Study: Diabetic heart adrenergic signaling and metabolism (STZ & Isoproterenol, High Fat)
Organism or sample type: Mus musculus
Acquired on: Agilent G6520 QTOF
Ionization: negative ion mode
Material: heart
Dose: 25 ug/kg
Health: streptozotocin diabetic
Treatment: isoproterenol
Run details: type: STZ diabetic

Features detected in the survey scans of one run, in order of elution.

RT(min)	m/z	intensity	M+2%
20.16	459.981	3.6e3	-
20.16	604.046	2.4e3	-
20.16	485.968	2.3e3	-
20.16	459.033	2.1e3	-
20.16	588.054	1.6e3	-
20.16	585.949	1.5e3	-
20.16	587.925	1.2e3	-
20.16	565.947	1.2e3	-
20.16	603.937	1.1e3	-
20.17	459.983	3.6e3	-
20.17	601.924	1.0e3	-
20.17	683.922	9.7e2	-
20.19	959.940	8.5e2	-
20.19	583.943	8.1e2	-
20.22	121.022	1.8e3	-
20.22	165.010	1.0e3	-
20.22	258.901	9.7e2	-
20.24	1033.905	3.4e3	15
20.24	396.836	8.8e2	-
20.25	175.030	3.7e3	-
20.25	260.898	1.2e3	-
20.27	214.881	1.8e3	-
20.27	298.856	1.2e3	-
20.27	414.829	1.1e3	-
20.27	256.890	8.8e2	-
20.29	232.894	4.3e3	-
20.29	434.824	1.6e3	-
20.29	450.817	1.5e3	-
20.29	175.937	9.8e2	-
20.30	96.963	3.0e3	-
20.30	360.861	1.2e3	-
20.30	398.839	8.0e2	-
20.32	376.824	1.3e3	-
20.32	238.890	1.3e3	-
20.32	316.864	1.1e3	-
20.32	340.862	1.1e3	-
20.32	354.838	1.0e3	-
20.34	220.888	1.1e3	-
20.34	412.856	8.1e2	-
20.35	118.944	2.7e3	-
20.35	156.927	2.5e3	-
20.35	434.817	2.0e3	-
20.35	531.252	1.0e3	-
20.35	280.895	9.8e2	-
20.35	478.802	8.6e2	-
20.37	356.836	2.9e3	-
20.37	394.829	2.4e3	-
20.37	1017.936	2.4e3	-
20.37	272.995	2.0e3	-
20.37	158.920	1.4e3	-
20.37	358.865	1.2e3	-
20.37	237.890	1.1e3	-
20.39	352.846	2.0e3	-
20.39	276.878	1.3e3	-
20.39	476.803	1.1e3	-
20.39	297.859	9.8e2	-
20.39	193.040	8.2e2	-
20.40	336.872	3.1e3	-
20.40	330.870	2.5e3	-
20.44	232.899	3.3e3	-
20.44	436.799	2.2e3	-
20.44	318.863	1.0e3	-
20.45	434.811	2.2e3	-
20.45	352.843	1.8e3	-
20.45	347.100	1.0e3	-
20.45	428.835	8.5e2	-
20.47	450.818	1.5e3	-
20.47	316.862	1.4e3	-
20.49	241.133	1.4e3	-
20.49	315.866	1.3e3	-
20.49	278.849	8.2e2	-
20.50	276.880	1.4e3	-
20.50	454.808	1.4e3	-
20.50	375.833	9.4e2	-
20.50	514.760	9.0e2	-
20.52	178.876	1.4e3	-
20.52	452.801	8.9e2	-
20.52	134.914	8.0e2	-
20.54	512.769	8.3e2	-
20.57	434.804	2.3e3	-
20.59	276.877	1.6e3	-
20.60	260.895	1.1e3	-
20.60	280.896	8.6e2	-
20.62	354.837	1.2e3	-
20.62	178.959	1.2e3	-
20.62	316.866	1.1e3	-
20.64	242.984	1.6e3	-
20.64	347.035	1.2e3	-
20.64	272.866	1.2e3	-
20.64	297.855	1.0e3	-
20.64	396.837	1.0e3	-
20.64	1040.002	8.0e2	-
20.65	392.843	1.6e3	-
20.65	505.241	8.9e2	-
20.72	260.994	2.3e3	-
20.72	330.880	2.1e3	-
20.72	200.935	1.2e3	-
20.74	338.871	1.9e3	-
20.74	295.865	1.0e3	-
20.75	196.908	1.2e3	-
20.77	354.833	1.5e3	-
20.77	256.887	1.0e3	-
20.79	372.841	3.7e3	-
20.79	432.807	1.9e3	-
20.79	476.809	1.3e3	-
20.80	246.981	1.4e3	-
20.80	398.836	1.3e3	-
20.80	134.888	1.2e3	-
20.80	373.840	1.1e3	-
20.82	390.852	2.8e3	39
20.84	433.277	1.9e3	-
20.84	235.902	1.9e3	-
20.84	461.255	1.0e3	-
20.84	256.882	8.6e2	-
20.85	313.877	1.9e3	-
20.87	330.884	2.2e3	-
20.87	152.919	9.2e2	-
20.87	1017.932	8.7e2	-
20.89	262.992	3.3e3	-
20.89	354.837	1.4e3	-
20.93	384.952	9.8e2	-
20.93	178.957	8.8e2	-
20.95	116.946	1.3e3	-
20.95	310.883	1.1e3	-
20.95	133.004	1.1e3	-
20.98	257.912	8.4e2	-
21.00	231.981	1.3e3	-
21.00	332.851	9.2e2	-
21.00	235.906	8.3e2	-
21.02	216.912	1.4e3	-
21.02	449.272	9.6e2	-
21.03	337.882	9.3e2	-
21.05	196.900	1.4e3	-
21.10	487.264	1.2e3	-
21.10	338.877	1.0e3	-
21.13	260.996	1.5e3	-
21.13	112.930	1.1e3	-
21.17	138.932	1.2e3	-
21.17	176.889	9.5e2	-
21.20	268.889	9.0e2	-
21.23	366.877	8.7e2	-
21.25	234.909	3.9e3	-
21.27	476.077	1.9e3	-
21.28	288.897	3.6e3	-
21.28	476.073	1.7e3	-
21.28	580.023	1.5e3	-
21.28	155.938	1.0e3	-
21.28	293.878	8.0e2	-
21.30	364.873	1.8e3	-
21.30	287.900	1.3e3	-
21.30	259.908	1.0e3	-
21.30	338.880	9.8e2	-
21.30	307.063	9.0e2	-
21.30	370.850	8.9e2	-
21.30	259.007	8.5e2	-
21.32	214.904	1.7e3	-
21.33	292.877	3.5e3	-
21.33	210.920	2.3e3	-
21.33	310.888	2.0e3	-
21.35	208.924	4.5e3	-
21.35	233.913	4.1e3	-
21.35	335.885	8.7e2	-
21.38	358.107	1.8e3	-
21.38	307.067	8.6e2	-
21.40	344.096	1.2e3	-
21.43	247.044	2.3e3	-
21.43	399.988	1.6e3	-
21.43	261.060	1.3e3	-
21.43	419.989	1.1e3	-
21.43	428.817	8.9e2	-
21.45	440.008	1.7e3	-
21.45	725.077	1.1e3	-
21.47	732.052	2.7e3	-
21.47	177.887	8.6e2	-
21.47	748.028	8.0e2	-
21.50	280.218	8.5e2	-
21.52	640.914	1.4e3	-
21.52	461.258	8.0e2	-
21.53	229.004	2.8e3	-
21.53	390.986	2.5e3	-
21.53	528.968	1.4e3	-
21.53	734.018	1.4e3	-
21.53	442.935	1.3e3	-
21.53	658.926	1.1e3	-
21.55	466.975	2.4e3	-
21.55	420.950	1.4e3	-
21.55	96.963	1.4e3	-
21.55	484.960	1.3e3	-
21.55	138.971	1.3e3	-
21.55	1087.062	1.1e3	-
21.55	588.935	9.7e2	-
21.55	388.980	9.3e2	-
21.56	562.939	4.2e3	24
21.56	755.010	2.9e3	-
21.56	262.992	2.6e3	-
21.56	426.980	2.3e3	-
21.56	719.030	1.8e3	-
21.56	510.960	1.7e3	-
21.56	747.297	1.6e3	-
21.56	577.038	1.4e3	-
21.56	703.047	1.3e3	-
21.56	432.985	1.0e3	-
21.56	428.973	8.9e2	-
21.56	740.022	8.5e2	-
21.58	450.996	3.0e3	-
21.58	1065.077	2.8e3	26
21.58	373.020	8.4e2	-
21.60	267.061	1.5e3	-
21.60	350.031	1.3e3	-
21.60	1081.051	1.0e3	-
21.61	739.022	2.8e3	-
21.61	150.971	1.4e3	-
21.61	983.967	1.3e3	-
21.61	482.952	8.5e2	-
21.63	405.985	1.2e3	-
21.63	776.991	9.2e2	-
21.65	192.979	1.3e3	-
21.66	178.880	1.8e3	-
21.66	524.925	1.6e3	-
21.66	174.891	8.7e2	-
21.68	159.883	2.3e3	-
21.70	135.886	2.4e3	-
21.70	426.970	2.1e3	-
21.70	270.875	1.4e3	-
21.70	117.921	1.3e3	-
21.70	137.883	9.2e2	-
21.71	270.879	1.7e3	-
21.71	132.893	9.7e2	-
21.73	192.901	3.1e3	-
21.73	177.885	2.5e3	-
21.75	428.820	1.5e3	32
21.81	124.000	1.1e3	-
21.83	229.000	2.2e3	-
21.83	202.024	1.4e3	-
21.83	637.093	1.0e3	-
21.85	303.069	2.3e3	-
21.86	155.037	3.9e3	-
21.88	132.021	3.6e3	-
21.88	168.020	2.2e3	-
21.88	210.921	1.4e3	-
21.88	114.996	1.4e3	-
21.88	227.056	1.3e3	-
21.88	96.002	1.2e3	-
21.88	280.003	8.3e2	-
21.90	311.036	1.8e3	-
21.90	173.047	1.3e3	-
21.90	331.559	9.4e2	-
21.90	487.261	8.6e2	-
21.91	435.995	1.8e3	-
21.91	588.123	9.3e2	-
21.93	358.020	4.3e3	-
21.93	320.037	3.5e3	-
21.93	684.111	1.8e3	75
21.93	489.258	8.6e2	-
21.93	461.257	8.2e2	-
21.95	422.069	1.4e3	-
21.96	287.898	1.0e3	-
21.98	234.910	2.8e3	-
21.98	307.069	9.1e2	-
22.00	233.912	3.0e3	-
22.00	292.877	2.9e3	29
22.00	210.918	1.6e3	-
22.00	461.251	8.7e2	-
22.00	259.006	8.6e2	-
22.00	189.031	8.1e2	-
22.01	288.898	2.7e3	-
22.01	214.903	1.6e3	-
22.01	364.874	1.5e3	-
22.01	259.909	1.1e3	-
22.03	208.923	3.8e3	-
22.03	275.004	2.2e3	-
22.03	310.888	1.5e3	-
22.03	312.892	1.4e3	-
22.03	366.872	9.4e2	-
22.03	1040.001	8.1e2	-
22.05	386.969	1.9e3	-
22.06	332.016	1.8e3	-
22.06	308.994	1.7e3	-
22.06	125.017	1.6e3	-
22.08	687.024	1.2e3	-
22.10	461.253	9.1e2	-
22.13	375.957	8.0e2	-
22.16	157.004	1.4e3	-
22.16	168.993	8.6e2	-
22.16	112.039	8.6e2	-
22.19	579.007	2.4e3	-
22.24	116.955	1.2e3	-
22.26	112.005	3.4e3	-
22.26	67.014	1.6e3	-
22.26	248.965	1.4e3	-
22.28	87.003	3.4e3	-
22.28	116.018	2.7e3	-
22.28	410.066	1.3e3	-
22.29	412.063	1.1e3	-
22.29	292.880	8.8e2	-
22.31	212.990	2.9e3	-
22.31	405.009	1.3e3	-
22.31	168.998	8.9e2	-
22.33	147.021	3.9e3	-
22.34	85.024	3.6e3	-
22.34	378.974	2.0e3	-
22.34	391.015	8.7e2	-
22.36	154.986	2.2e3	-
22.36	449.933	1.9e3	-
22.36	661.047	1.1e3	-
22.36	270.946	8.5e2	-
22.39	425.075	2.2e3	-
22.39	300.999	1.7e3	-
22.41	433.279	1.2e3	-
22.43	112.039	8.9e2	-
22.44	764.018	2.0e3	-
22.46	198.988	9.7e2	-
22.48	452.928	1.2e3	-
22.51	229.000	1.6e3	-
22.51	528.905	1.4e3	-
22.53	184.975	1.9e3	-
22.54	272.867	1.1e3	-
22.58	196.894	1.2e3	-
22.63	711.911	9.0e2	-
22.64	347.025	1.8e3	-
22.66	196.964	1.3e3	-
22.68	983.965	1.2e3	-
22.73	487.261	8.5e2	-
22.76	168.981	1.6e3	-
22.78	938.967	9.1e2	-
22.78	380.891	8.6e2	-
22.81	311.892	8.6e2	-
22.83	407.262	9.6e2	-
22.86	366.872	1.2e3	-
22.86	330.902	1.1e3	-
22.87	272.870	2.5e3	-
22.89	938.959	8.3e2	-
22.92	314.888	8.5e2	-
22.94	313.892	8.1e2	-
22.96	194.900	2.7e3	-
22.96	335.886	1.2e3	-
22.97	330.893	8.8e2	-
22.99	396.847	2.4e3	-
22.99	174.944	1.8e3	-
22.99	293.877	9.1e2	-
23.02	314.893	1.1e3	-
23.07	194.895	2.3e3	-
23.11	138.931	1.2e3	-
23.14	150.959	9.9e2	-
23.14	228.937	8.4e2	-
23.16	234.910	3.9e3	-
23.16	78.953	1.9e3	-
23.17	168.972	2.7e3	-
23.17	324.921	2.6e3	-
23.17	402.896	1.6e3	-
23.17	156.935	1.4e3	-
23.19	246.945	1.2e3	-
23.19	176.035	9.0e2	-
23.22	335.890	1.3e3	-
23.24	370.852	9.3e2	-
23.27	294.875	8.6e2	-
23.31	356.064	8.9e2	-
23.34	214.903	2.3e3	-
23.34	257.912	1.7e3	-
23.34	350.844	1.2e3	-
23.36	364.873	2.1e3	-
23.39	474.824	8.9e2	-
23.42	116.951	1.6e3	-
23.42	259.908	1.2e3	-
23.42	330.899	9.5e2	-
23.46	310.888	2.2e3	-
23.47	335.889	1.2e3	-
23.49	418.092	1.3e3	-
23.54	288.896	3.7e3	-
23.54	196.894	1.6e3	-
23.59	318.873	8.1e2	-
23.62	370.857	9.4e2	-
23.64	474.819	9.1e2	-
23.65	138.930	9.5e2	-
23.67	214.903	2.1e3	-
23.69	176.035	8.7e2	-
23.69	580.022	8.4e2	-
23.72	338.880	1.3e3	-
23.74	559.041	9.5e2	-
23.75	330.895	8.8e2	-
23.77	155.938	1.3e3	-
23.80	210.920	2.3e3	-
23.84	174.945	1.9e3	-
23.84	332.842	8.4e2	-
23.85	311.891	9.2e2	-
23.85	318.871	8.3e2	-
23.87	156.937	1.6e3	-
23.89	230.908	8.4e2	-
23.95	158.917	9.4e2	-
23.95	514.927	8.0e2	-
23.97	463.959	2.5e3	-
23.97	469.962	1.1e3	-
23.99	503.980	2.9e3	-
23.99	965.967	1.9e3	-
23.99	158.915	1.2e3	-
23.99	407.995	1.1e3	-
23.99	395.850	1.1e3	-
23.99	456.813	9.0e2	-
23.99	412.811	8.1e2	-
23.99	505.953	8.1e2	-
